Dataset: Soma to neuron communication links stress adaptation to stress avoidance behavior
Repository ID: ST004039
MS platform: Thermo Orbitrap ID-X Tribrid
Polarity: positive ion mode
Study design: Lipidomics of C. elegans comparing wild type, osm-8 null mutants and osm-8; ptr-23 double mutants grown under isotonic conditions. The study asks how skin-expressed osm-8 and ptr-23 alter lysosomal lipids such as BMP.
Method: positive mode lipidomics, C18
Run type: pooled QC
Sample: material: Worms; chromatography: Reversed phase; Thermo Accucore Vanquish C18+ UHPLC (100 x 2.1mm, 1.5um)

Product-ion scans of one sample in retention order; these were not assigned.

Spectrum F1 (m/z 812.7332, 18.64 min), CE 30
strong (>30%): 184.0732 132.2402

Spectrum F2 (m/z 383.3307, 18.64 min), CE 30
strong (>30%): 383.3284
medium (5-30%): 247.2397 100.8644 285.3452 64.0777 104.0173 113.0419

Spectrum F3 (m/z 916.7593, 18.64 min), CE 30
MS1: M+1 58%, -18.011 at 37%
strong (>30%): 293.2104 589.5248 315.7625 276.3417 617.4866 631.4959

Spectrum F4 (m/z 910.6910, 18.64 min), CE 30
strong (>30%): 184.0727 135.1155 332.4458 186.2488 203.6712

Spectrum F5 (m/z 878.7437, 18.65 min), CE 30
strong (>30%): 737.6474 109.1016 94.0483 97.1011

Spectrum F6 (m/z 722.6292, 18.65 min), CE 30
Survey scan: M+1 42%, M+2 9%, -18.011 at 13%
strong (>30%): 379.3962 480.3083 250.0284 117.1053

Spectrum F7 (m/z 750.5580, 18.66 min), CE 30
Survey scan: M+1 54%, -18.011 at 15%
strong (>30%): 88.1118
weak (<5%): 208.8203 494.5770 181.0931

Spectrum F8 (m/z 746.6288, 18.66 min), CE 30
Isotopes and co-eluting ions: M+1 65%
strong (>30%): 89.0596 133.0862 109.1008 517.4213 605.5471 184.0738 656.4005
medium (5-30%): 131.8851

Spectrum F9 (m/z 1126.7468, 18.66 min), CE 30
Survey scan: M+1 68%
strong (>30%): 119.0853
medium (5-30%): 133.0649 517.3519 944.2014 202.7663 767.0574 349.9174

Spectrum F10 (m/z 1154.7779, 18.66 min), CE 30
strong (>30%): 133.0648 363.1716 635.4307 517.3547 774.9348
medium (5-30%): 239.2369 367.2840 881.9120 498.0157 125.9121

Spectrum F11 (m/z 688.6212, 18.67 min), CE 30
strong (>30%): 688.6302
medium (5-30%): 89.0597 133.0861 145.9273 132.1178

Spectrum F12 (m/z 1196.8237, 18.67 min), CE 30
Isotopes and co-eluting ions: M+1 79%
strong (>30%): 1164.3567 1080.9082 892.2756 697.8569

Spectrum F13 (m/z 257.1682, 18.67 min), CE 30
strong (>30%): 257.1673
medium (5-30%): 212.7055 84.1716 222.0481 63.7192 60.8712 80.4363

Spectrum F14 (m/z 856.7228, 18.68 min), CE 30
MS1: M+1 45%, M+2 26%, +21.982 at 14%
strong (>30%): 250.2524 184.0742
medium (5-30%): 658.6482 238.2534 341.6564 526.6357 203.0927

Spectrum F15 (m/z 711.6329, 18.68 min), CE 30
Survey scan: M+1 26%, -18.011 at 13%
strong (>30%): 250.2528 88.1120 101.9243 511.8637 384.8360 528.3282 135.0768

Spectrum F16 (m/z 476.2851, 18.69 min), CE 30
strong (>30%): 88.1118 102.1275 59.0606
medium (5-30%): 95.2414 84.3091

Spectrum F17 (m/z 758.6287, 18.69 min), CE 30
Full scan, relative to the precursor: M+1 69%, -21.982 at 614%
strong (>30%): 184.0725 83.0856 121.1011 529.4272 255.0913

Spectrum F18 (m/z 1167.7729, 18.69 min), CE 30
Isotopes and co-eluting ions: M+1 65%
strong (>30%): 629.3200 985.0560 957.7313 323.3150 907.7354 404.2713 438.2587 324.8807 210.9980 941.1584

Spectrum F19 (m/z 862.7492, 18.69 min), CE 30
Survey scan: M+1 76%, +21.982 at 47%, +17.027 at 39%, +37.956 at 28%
strong (>30%): 184.0735 587.5151 286.1623 98.0522

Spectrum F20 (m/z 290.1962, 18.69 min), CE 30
strong (>30%): 169.0862 167.1072 205.9904

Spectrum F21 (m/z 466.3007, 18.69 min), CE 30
strong (>30%): 88.1117 57.0321 117.1189

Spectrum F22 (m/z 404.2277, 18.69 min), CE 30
strong (>30%): 88.1120
medium (5-30%): 87.9712 191.8315 313.8780 62.9299

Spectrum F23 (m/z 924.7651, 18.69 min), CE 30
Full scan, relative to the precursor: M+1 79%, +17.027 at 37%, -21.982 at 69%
strong (>30%): 184.0733 134.1617 102.6937 694.8832

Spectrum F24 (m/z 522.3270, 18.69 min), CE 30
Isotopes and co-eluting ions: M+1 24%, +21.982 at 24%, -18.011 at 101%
strong (>30%): 88.1120 59.0602 159.7987
medium (5-30%): 97.0640 71.0624

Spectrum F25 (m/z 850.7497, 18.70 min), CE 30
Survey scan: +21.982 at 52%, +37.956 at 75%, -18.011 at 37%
strong (>30%): 184.0739 247.3180

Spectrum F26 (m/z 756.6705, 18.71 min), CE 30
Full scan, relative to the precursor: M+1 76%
strong (>30%): 368.2122 88.1121 345.9987 184.0730

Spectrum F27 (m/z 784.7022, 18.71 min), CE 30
strong (>30%): 184.0730 465.3946 438.8641 244.0315 87.9626 248.2299 282.1668

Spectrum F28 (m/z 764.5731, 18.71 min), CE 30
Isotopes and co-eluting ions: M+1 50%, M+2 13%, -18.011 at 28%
strong (>30%): 102.1275
medium (5-30%): 462.3674 379.9029 82.0609

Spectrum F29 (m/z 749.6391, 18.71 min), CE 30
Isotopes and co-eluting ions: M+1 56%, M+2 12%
strong (>30%): 88.1119
medium (5-30%): 290.3505 97.0668 261.4287

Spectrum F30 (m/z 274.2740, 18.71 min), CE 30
strong (>30%): 274.2734
medium (5-30%): 239.1286 224.0613 85.8684

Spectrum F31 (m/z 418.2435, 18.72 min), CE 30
strong (>30%): 88.1121 102.1275 74.0963
medium (5-30%): 132.8799

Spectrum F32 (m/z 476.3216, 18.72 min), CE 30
strong (>30%): 88.1122 118.5032 218.6745 259.0050

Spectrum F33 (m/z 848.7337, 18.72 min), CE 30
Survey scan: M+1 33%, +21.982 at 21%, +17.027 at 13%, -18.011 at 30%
strong (>30%): 184.0740 150.0103 145.1021 242.3065 276.3082

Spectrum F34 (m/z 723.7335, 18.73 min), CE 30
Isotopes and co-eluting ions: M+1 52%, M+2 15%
strong (>30%): 88.1119
weak (<5%): 250.2537

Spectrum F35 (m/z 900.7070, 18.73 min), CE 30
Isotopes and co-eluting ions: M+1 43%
strong (>30%): 184.0731 546.2855 99.9275 746.9562

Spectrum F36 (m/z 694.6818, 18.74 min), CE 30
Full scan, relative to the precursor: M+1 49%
strong (>30%): 409.3290 102.1270 250.2543 625.6940 83.0854 88.1119

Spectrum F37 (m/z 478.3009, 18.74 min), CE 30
strong (>30%): 88.1118
weak (<5%): 59.0602

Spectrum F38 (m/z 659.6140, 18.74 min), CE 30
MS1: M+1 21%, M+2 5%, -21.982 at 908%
strong (>30%): 659.6137
weak (<5%): 89.0593 133.0851 177.1107 166.0840 358.7232 74.8979

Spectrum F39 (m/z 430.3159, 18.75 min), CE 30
strong (>30%): 88.1120 102.1273 59.0603
medium (5-30%): 314.0802

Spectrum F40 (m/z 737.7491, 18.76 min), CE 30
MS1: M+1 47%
strong (>30%): 102.1274
medium (5-30%): 220.6197 104.9209

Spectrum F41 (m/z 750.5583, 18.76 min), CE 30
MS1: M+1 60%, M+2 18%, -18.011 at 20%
strong (>30%): 88.1119
weak (<5%): 399.4897 95.9420 175.5529 88.7610 96.5605

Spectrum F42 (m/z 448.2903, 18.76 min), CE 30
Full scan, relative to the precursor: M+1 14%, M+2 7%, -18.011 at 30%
strong (>30%): 88.1120
medium (5-30%): 108.2487 292.9297

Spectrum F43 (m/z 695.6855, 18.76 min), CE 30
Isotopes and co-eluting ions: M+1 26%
strong (>30%): 121.5257 120.7749 108.3907 211.1819 127.3318 188.2084

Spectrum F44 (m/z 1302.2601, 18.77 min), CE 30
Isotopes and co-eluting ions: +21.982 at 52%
strong (>30%): 250.2538 384.2452 1207.5063
medium (5-30%): 169.1877

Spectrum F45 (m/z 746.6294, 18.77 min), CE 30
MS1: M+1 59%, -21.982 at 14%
strong (>30%): 89.0592 133.0854 109.1012 184.0747 149.1326 135.1163 81.0699 329.0128 630.4105 313.1342

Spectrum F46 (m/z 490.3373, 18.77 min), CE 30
strong (>30%): 88.1115
medium (5-30%): 102.1272 119.4240 193.0956 53.5119 53.6895 75.5430

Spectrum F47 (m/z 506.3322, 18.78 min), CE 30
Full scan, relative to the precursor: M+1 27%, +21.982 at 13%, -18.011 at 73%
strong (>30%): 88.1119
medium (5-30%): 205.0826 59.0602 364.0084

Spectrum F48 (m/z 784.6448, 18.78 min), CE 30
strong (>30%): 465.3939 123.1168 131.0856 184.0746 121.1017 201.1634 95.0857 519.4468 88.1119 97.1011

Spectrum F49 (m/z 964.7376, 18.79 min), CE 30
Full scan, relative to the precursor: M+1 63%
strong (>30%): 515.9774 322.3268 263.7575

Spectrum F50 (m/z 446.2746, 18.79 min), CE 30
strong (>30%): 88.1119
medium (5-30%): 102.1276 59.0602 123.0798

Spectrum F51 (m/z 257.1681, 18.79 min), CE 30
strong (>30%): 257.1676
medium (5-30%): 80.9259 80.0409 74.0882

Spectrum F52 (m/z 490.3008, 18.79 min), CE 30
strong (>30%): 88.1117
medium (5-30%): 59.0604 123.0797 156.1711

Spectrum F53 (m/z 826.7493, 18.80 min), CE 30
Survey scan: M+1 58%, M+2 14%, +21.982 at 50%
strong (>30%): 88.1118
medium (5-30%): 184.0739 677.9760 327.1920 749.6567 235.7482 201.8007

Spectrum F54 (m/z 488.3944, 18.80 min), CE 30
strong (>30%): 88.1120 102.1274
medium (5-30%): 150.9218 83.0128 301.0112

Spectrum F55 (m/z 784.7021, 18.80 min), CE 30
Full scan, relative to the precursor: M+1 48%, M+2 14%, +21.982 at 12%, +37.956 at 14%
strong (>30%): 465.3945 519.4440 123.1161 121.1012 184.0732 95.0854 83.0855 109.1007 457.5421 249.0602

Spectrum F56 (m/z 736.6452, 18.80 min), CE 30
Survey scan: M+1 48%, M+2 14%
strong (>30%): 102.1277 630.4625 94.9644 230.7431 384.9091

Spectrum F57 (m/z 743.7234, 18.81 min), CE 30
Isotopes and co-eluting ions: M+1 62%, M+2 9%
strong (>30%): 680.6553 184.0716 88.1125 129.7678 201.4256

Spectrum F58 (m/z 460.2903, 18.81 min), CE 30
strong (>30%): 159.0652 88.1119 119.0857 383.3158 102.1277
medium (5-30%): 99.0432 191.8171 375.6740

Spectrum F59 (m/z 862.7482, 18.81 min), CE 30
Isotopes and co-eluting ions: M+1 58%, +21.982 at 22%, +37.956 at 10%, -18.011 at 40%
strong (>30%): 184.0735 453.5346 748.0046 95.0859 276.2743

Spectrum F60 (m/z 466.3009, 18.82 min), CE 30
strong (>30%): 88.1120 268.8208 213.1701 123.9250
